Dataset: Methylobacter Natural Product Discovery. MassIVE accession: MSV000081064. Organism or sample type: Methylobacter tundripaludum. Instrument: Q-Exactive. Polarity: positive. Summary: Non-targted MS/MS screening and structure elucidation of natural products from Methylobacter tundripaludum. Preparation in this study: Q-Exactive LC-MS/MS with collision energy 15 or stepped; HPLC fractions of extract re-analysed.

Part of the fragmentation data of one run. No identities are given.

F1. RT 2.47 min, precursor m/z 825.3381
64.978, 4.3
83.981, 4.2
104.958, 4.3
105.931, 4.3
131.101, 5.4
150.109, 5.1
179.043, 4.5
187.841, 5.4
220.858, 4.8
304.105, 7.9
305.067, 5.3
328.924, 5.5
351.142, 5.0
396.164, 39.2
402.442, 4.8
438.174, 45.9
447.905, 5.3
474.041, 5.1
567.416, 5.1
726.159, 5.5
736.994, 6.0
825.340, 100.0

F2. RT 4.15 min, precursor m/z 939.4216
99.055, 6.1
121.065, 6.9
130.065, 3.7
179.043, 3.8
201.256, 3.1
269.334, 3.4
294.121, 13.4
304.105, 33.3
315.116, 3.0
325.127, 5.4
378.154, 10.6
396.164, 100.0
413.242, 3.5
420.164, 18.1
438.175, 95.8
456.186, 3.5
477.503, 3.6
580.037, 3.9
591.038, 3.4
863.552, 3.5
910.815, 3.6
939.424, 48.2

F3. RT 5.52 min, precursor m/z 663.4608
57.070, 18.0
327.078, 23.8
383.141, 37.7
439.203, 40.1
495.266, 76.8
551.328, 32.3
607.391, 23.0
663.465, 100.0
